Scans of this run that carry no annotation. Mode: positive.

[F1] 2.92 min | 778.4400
strong (>30%): 778.4377
medium (5-30%): 109.0610 117.0533 127.0374 141.1002 160.0757 177.0549 194.1259 207.0647 234.9759 254.1573 267.1086 287.0967 353.1378 377.2199 396.1475 403.1750 463.2147 541.1930 577.2781 690.3648 750.4446

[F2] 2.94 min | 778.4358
strong (>30%): 778.4347
medium (5-30%): 155.0853 212.1478 237.1393 251.0899 254.1630 261.0917 293.0196 303.0826 334.1844 351.2135 371.1538 390.1255 435.1197 480.2492 523.3063 565.2438 662.3721 736.3970 761.4054 762.4033 775.1882

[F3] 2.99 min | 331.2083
strong (>30%): 329.1935 331.2085

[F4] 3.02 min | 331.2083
strong (>30%): 331.2084
medium (5-30%): 329.1920

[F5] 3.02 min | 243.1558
strong (>30%): 243.1546
weak (<5%): 122.0514 143.1058 144.0914 165.0727 207.1384 235.0500 237.1016 241.1277

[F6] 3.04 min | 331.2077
strong (>30%): 331.2081
medium (5-30%): 329.1920

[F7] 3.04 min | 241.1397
strong (>30%): 241.1396
weak (<5%): 165.1261 177.0140 180.0593 181.0849 188.1478 195.1245 200.1588 225.1064 225.1492

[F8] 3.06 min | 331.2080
strong (>30%): 331.2082
medium (5-30%): 329.1927

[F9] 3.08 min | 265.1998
strong (>30%): 117.0888 175.1314
medium (5-30%): 99.0794 118.0911 131.1077 136.0660 149.1243 202.1074 207.1120 207.1539
weak (<5%): 77.0575 99.0631 117.0042 119.0914 133.0848 175.1104 225.0790 231.0992

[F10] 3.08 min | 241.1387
strong (>30%): 241.1408
medium (5-30%): 93.0666 109.0993 135.1201 137.0833 145.9308 158.9779 169.0611 181.1123 194.1828 199.0677 199.1094 203.1025 223.1344 223.1715
weak (<5%): 207.1374

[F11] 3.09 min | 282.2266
strong (>30%): 117.0896 118.0916 149.1183 265.2032
medium (5-30%): 111.1010 119.0825 140.1450 143.0921 145.0470 149.0956 173.0411 176.1419 177.0394 185.1078 207.1455 227.1232 229.9592 235.1343 266.2034

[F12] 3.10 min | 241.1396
strong (>30%): 241.1379
medium (5-30%): 109.1027 137.0808 138.0983 146.0679 163.0780 195.0124 237.1147
weak (<5%): 171.0286

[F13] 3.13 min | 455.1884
strong (>30%): 369.1457 455.1896
medium (5-30%): 89.0620 118.0846 121.0624 121.1025 127.0338 133.1030 146.9966 161.0784 175.0702 185.0118 207.0015 209.1180 249.1730 306.0561 312.1260 313.0787 343.1002 370.1584 371.1614 446.7046

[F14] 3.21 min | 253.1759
strong (>30%): 133.0662 133.0986 135.0534 138.0019 153.0857 159.1133 167.1041 195.1190 231.0467 237.1451 237.1547 245.0365

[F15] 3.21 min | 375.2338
strong (>30%): 375.2353
medium (5-30%): 193.1176 373.2123 373.2410
weak (<5%): 110.0318 135.1018 167.0599 207.1013 211.1325 231.8474 253.0589 260.1446 293.0762 303.0489 335.1472 356.1100 357.1748 360.1811 373.1218

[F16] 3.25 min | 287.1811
strong (>30%): 287.1810
medium (5-30%): 89.9620 143.9944 145.0311 177.0562 196.0904 200.9814 213.1008 215.0230 222.0640 225.0113 225.1774 233.1549 234.1593 243.0635 246.0924 265.1076 271.1341 275.1558 285.1626
weak (<5%): 189.1268 284.8699

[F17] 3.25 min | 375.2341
strong (>30%): 375.2340
medium (5-30%): 207.0878 207.1418 251.0352 293.2009 360.1671 373.2203
weak (<5%): 273.1143 329.1974 350.1191

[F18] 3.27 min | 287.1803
strong (>30%): 287.1806
medium (5-30%): 109.1026 123.1200 132.0996 133.0278 135.1132 145.0305 156.1021 196.0521 205.0303 215.0222 225.0404 242.0982 247.1327 251.1631 260.1140 285.1650
weak (<5%): 189.1197 269.1554

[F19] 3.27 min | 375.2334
strong (>30%): 375.2347
medium (5-30%): 103.0996 125.0656 149.1340 190.0436 193.1126 197.0772 200.1759 202.0443 225.0968 231.0856 231.1195 239.0183 276.8747 304.6815 326.0555 370.8342 373.2051 373.2917
weak (<5%): 177.0511 315.1548 373.1420

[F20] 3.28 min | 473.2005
strong (>30%): 473.2000
medium (5-30%): 80.0536 89.0590 118.0368 131.0665 133.0890 134.0882 147.0399 155.0972 155.1859 162.0695 167.0289 177.0453 177.1114 202.0739 221.1370 232.0630 243.1488 245.0421 372.0739 468.9666
weak (<5%): 175.1281

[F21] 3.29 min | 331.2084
strong (>30%): 331.2084
medium (5-30%): 149.0609 150.1243 152.0737 160.0875 185.1040 197.0131 287.0488 329.1944
weak (<5%): 172.9536 215.0180 249.0229 316.0988 329.2585

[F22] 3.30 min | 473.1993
strong (>30%): 473.2009
medium (5-30%): 89.0579 99.0781 161.0108 177.0518 177.1156 228.1110 253.1202 317.0591 346.1384 372.0871 375.1152
weak (<5%): 124.0771 135.1169 196.9926 225.0750 265.1496 320.9808 325.1292 385.1210 390.0979 458.2890

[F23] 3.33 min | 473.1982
strong (>30%): 473.2008
medium (5-30%): 145.0273 177.0545 191.1397 227.1346 233.1116 275.1522 291.1440 303.1042 306.1394 351.0570 357.0899 374.1618 378.4540 386.1378 471.1808
weak (<5%): 83.0847 197.0836 221.0781 368.1036 415.0421 417.0114

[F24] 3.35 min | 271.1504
strong (>30%): 271.1476
medium (5-30%): 89.1163 98.0704 99.0413 116.9854 117.0687 127.0748 151.0748 159.1144 161.1317 210.1600 210.1846 211.0279 220.9926 226.0387 264.0294 269.1263 269.1752

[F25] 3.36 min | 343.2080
strong (>30%): 343.2072
medium (5-30%): 169.0820 183.1351 189.1305 191.0598 213.0203 241.0502 255.0914 261.8338 301.0353 323.0809
weak (<5%): 124.9870 147.0401 163.0687 175.0388 222.0070 287.2094 312.0561 313.8062 330.0764 341.2194 341.2934

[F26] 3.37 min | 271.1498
strong (>30%): 271.1504
medium (5-30%): 79.0477 84.0774 93.0668 98.9769 146.9928 158.9837 173.0110 193.1200 196.1034 210.1827 211.1284 229.0720 235.1670 239.0230 244.9931 253.1812 269.1556
weak (<5%): 269.1269

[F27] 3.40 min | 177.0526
strong (>30%): 145.0271 177.0536
medium (5-30%): 125.0881 127.0228 135.0358 146.0323 149.0602 165.0627
weak (<5%): 79.0499 87.0419 89.0324 102.0623 103.0502 106.0413 111.0105 119.0464 150.0619 156.0652

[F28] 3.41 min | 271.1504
strong (>30%): 271.1521
medium (5-30%): 81.0655 169.0976 181.1111 225.0455 245.0024
weak (<5%): 147.0421 160.1253 227.2090 229.0891 235.1714 237.1183 247.0834 254.0689 269.1507

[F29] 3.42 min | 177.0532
strong (>30%): 145.0277 177.0512
medium (5-30%): 90.9408 99.0422 101.0942 117.0276 117.0838 118.0333 120.0426 134.0198 144.0540 145.0494 146.0317 149.0543 153.0690 154.0760 158.0979 162.0204 163.0254 165.2081

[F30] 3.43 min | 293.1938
strong (>30%): 101.0573
medium (5-30%): 80.0568 95.0843 102.0634 118.0312 122.0579 124.9846 145.0250 146.0662 159.1003 182.1050 202.1071 203.1101 229.0800 240.9616 246.1289 248.9227
weak (<5%): 197.1558 233.1128

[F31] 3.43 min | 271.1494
strong (>30%): 271.1530
medium (5-30%): 140.9800 147.0513 209.0179 209.1709 211.0441 219.0287 226.0408 269.1552
weak (<5%): 124.1175 191.0227 211.0058 213.0857

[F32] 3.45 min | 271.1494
strong (>30%): 271.1504
medium (5-30%): 85.0635 119.0809 141.0972 177.0513 179.1416 193.1873 198.1190 237.0145 237.1801 255.1565
weak (<5%): 159.0935 171.1146 197.0822 199.1442 229.0872 251.1199 269.1228

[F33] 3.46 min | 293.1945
strong (>30%): 101.0589
medium (5-30%): 102.0623 107.0450 143.0993 159.1048 178.0545 183.0578 190.1242 201.0075 210.1884 216.1372 217.1229 222.1309 224.9880 249.1447 255.0763
weak (<5%): 93.0679 133.0120 144.0643 202.1021 228.1182 266.0825

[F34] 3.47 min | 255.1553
strong (>30%): 255.1535
medium (5-30%): 119.0863 143.0014 155.0643 177.1307 238.1824 239.1597 242.0942

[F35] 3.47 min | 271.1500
strong (>30%): 271.1471
medium (5-30%): 110.9773 179.0005 187.0510 197.0776 199.1009 214.1095 219.1895 227.0644 231.1321 237.1536 238.0513 253.1369 253.1750 266.9923
weak (<5%): 200.0073 269.1096

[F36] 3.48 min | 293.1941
strong (>30%): 101.0573
medium (5-30%): 117.0877 193.1366 202.1041 245.1503 250.1550 293.1939
weak (<5%): 81.0683 82.0828 95.0845 102.0621 123.1112 143.0933 145.0983 155.0969 184.1331 197.1475 216.1492 223.8178 227.1513 265.1790 281.1391

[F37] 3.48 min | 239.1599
strong (>30%): 239.1617
medium (5-30%): 95.0840 99.0808 113.0996 166.0645 181.1169 203.1417 223.0845 224.1383
weak (<5%): 153.1249 157.0845 199.0498 214.9198 220.1642

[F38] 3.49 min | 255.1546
strong (>30%): 255.1532
medium (5-30%): 97.0718 116.0537 151.1225 155.0810 177.0522 177.1237 179.2304 184.9626 195.1355 197.1467 203.1375 213.9124 215.1097

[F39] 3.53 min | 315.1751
strong (>30%): 313.1614 315.1761
medium (5-30%): 313.1947
weak (<5%): 105.0321 144.0701 145.0602 149.0566 165.0087 170.0382 177.0466 193.1178 195.1347 200.9967 202.1050 213.8873 221.1378 225.0273 235.0914 255.1549 285.1624 287.1826 294.1700

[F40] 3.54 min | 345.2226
strong (>30%): 345.2231
medium (5-30%): 111.1147 160.0912 163.0721 185.0348 201.1494 203.1798 259.0579 273.1718 284.8434 319.1950 343.1444 343.2019
weak (<5%): 102.0719 121.0992 199.1240 205.1309 230.9168 234.1168 302.0080 305.1185 310.1446

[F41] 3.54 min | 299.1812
strong (>30%): 299.1818
medium (5-30%): 91.0522 135.0816 177.0745 209.9783 213.1123 258.1320 273.1436 283.0562 285.0166 297.1200 297.1597

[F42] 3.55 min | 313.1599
strong (>30%): 313.1606
weak (<5%): 85.0371 101.0592 105.0317 109.0253 112.1196 116.0732 119.0811 121.0929 123.1179 133.0863 136.0640 149.0578 163.1164 175.1257 177.0539 195.0381 212.0909 218.0634 293.1648 301.0641 311.1862

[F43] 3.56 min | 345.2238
strong (>30%): 343.2068 345.2227
medium (5-30%): 95.0856 117.9630 123.1093 188.9953 201.0878 217.0833 234.0818 235.1281 236.0949 247.0087 271.1539 274.1848 326.2688 329.1048 333.0588 343.0978
weak (<5%): 287.0706 343.1552

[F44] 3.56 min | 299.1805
strong (>30%): 299.1792
medium (5-30%): 105.0290 105.0437 111.1121 131.0616 144.0446 154.0871 163.0744 181.0727 209.1060 211.0668 229.0706 237.0296 247.1538 257.2650 277.0275 279.2038 293.2053 297.1588
weak (<5%): 208.1287 261.0187 266.1732

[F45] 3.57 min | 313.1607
strong (>30%): 313.1606
weak (<5%): 85.0260 97.0292 101.0569 130.9826 141.0917 143.0905 145.0264 149.0871 171.1229 177.0528 178.0560 187.0915 192.1155 201.0025 223.1315 233.1235 249.1429 283.0982 284.1302 304.0818 311.1652

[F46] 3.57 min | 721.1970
strong (>30%): 207.0629
medium (5-30%): 163.0357 164.0464 175.0391 208.0698 476.1878
weak (<5%): 119.0845 147.0406 153.0190 177.0481 179.0613 209.7831 219.0982 232.1879 300.1490 317.1246 331.1656 335.1864 370.1650 415.1321 423.1172 487.1878

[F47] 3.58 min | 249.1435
strong (>30%): 249.1461
medium (5-30%): 87.0066 95.0490 105.0320 115.0739 163.1117 179.0029 193.0677 209.0679 214.9995 219.1153 232.1442 241.1375 247.1244

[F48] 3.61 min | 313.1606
strong (>30%): 313.1623
medium (5-30%): 106.0424 121.0509 183.0544 201.8510 311.1779
weak (<5%): 93.0677 105.0252 109.0655 213.1081 225.0762 256.1580 310.3610

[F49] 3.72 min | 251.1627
strong (>30%): 117.0891 235.1866
medium (5-30%): 83.0853 101.0942 115.0768 144.0434 165.0877 175.1345 177.1454 187.1076 189.0812 193.0749 193.1311 230.1159 241.0311
weak (<5%): 110.1028 118.8752 145.0480 157.1187 173.1105 194.1110 234.1511

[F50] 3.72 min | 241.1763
strong (>30%): 241.1791
medium (5-30%): 85.0271 129.1129 139.1087 148.0831 154.0957 155.0708 183.0982 199.0623 206.0452 208.0648 231.0617 239.1552
weak (<5%): 83.0855

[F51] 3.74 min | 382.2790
strong (>30%): 115.0732 117.0900 367.2543
medium (5-30%): 116.0594 116.0781 118.0887 131.0782 141.0205 174.1353 175.1322 189.1072 191.1409 212.1063 213.1453 231.1541 249.0777 249.1549 251.1784 344.1559 361.1086 365.2493 368.2720

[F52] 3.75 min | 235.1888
strong (>30%): 117.0887
medium (5-30%): 81.0318 99.0805 101.0914 119.1037 135.1256 157.0896 159.1363 176.1271 190.7911 235.1908
weak (<5%): 118.0899 161.1305 175.1283 189.0890 217.1146

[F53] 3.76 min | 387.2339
strong (>30%): 387.2335
weak (<5%): 155.0508 178.0585 234.1819 251.1188 269.1326 271.1453 275.2073 349.2431 385.1759 385.2112 385.2585

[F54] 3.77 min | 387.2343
strong (>30%): 387.2345
weak (<5%): 84.0780 99.0757 225.0362 250.1021 269.1324 269.1675 349.2346 361.0484 367.2424 385.1011 385.2118 385.6604

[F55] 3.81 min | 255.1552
strong (>30%): 255.1555
weak (<5%): 101.0836 133.0994 135.1129 150.9678 163.0755 163.1089 165.1400 212.0646 213.1387 221.1508 236.1665 236.2046 237.1941

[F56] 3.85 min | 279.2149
strong (>30%): 87.0799 145.1185
medium (5-30%): 88.0839 95.0846 101.0951 125.0945 127.0735 139.1038 143.9798 144.8737 247.0784
weak (<5%): 115.9511 121.0995 146.1236 253.1340

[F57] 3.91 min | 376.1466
strong (>30%): 376.1437
medium (5-30%): 130.0619 170.0583 243.0356 345.0579
weak (<5%): 136.0014 164.0361 194.1183 204.0586 205.0856 209.0528 209.1068 220.0694 233.9996 235.1385 249.1119 273.0315 305.1085 309.0488 315.1186 366.2886 369.0791

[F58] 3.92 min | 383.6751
strong (>30%): 383.6750
medium (5-30%): 213.1494 270.1051 361.1925 374.6655
weak (<5%): 116.0895 130.0655 151.0493 151.0700 194.0800 228.0588 252.1022 261.1373 262.0480 268.1216 273.0828 279.1219 312.1311 323.1056 337.1102 369.6755 370.1770

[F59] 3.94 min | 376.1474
strong (>30%): 130.0633 376.1487
medium (5-30%): 138.9741 170.0581 171.8695 184.0244 185.0663 192.0262 205.0885 206.0222 209.0320 220.0155 223.0847 231.0412 249.0769 269.1190 271.0995 283.0729 289.0963 345.0452 362.1526 374.2083

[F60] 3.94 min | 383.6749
strong (>30%): 383.6776
medium (5-30%): 121.0603 127.0368 159.0903 175.1312 186.1246 210.0396 213.1463 231.0816 240.0960 244.1031 251.1565 257.1880 287.1138 291.7023 299.1020 307.0735 329.1181 367.2411 368.6985 375.1641 378.4193

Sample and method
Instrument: maXis 4G
Run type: blank
Dataset: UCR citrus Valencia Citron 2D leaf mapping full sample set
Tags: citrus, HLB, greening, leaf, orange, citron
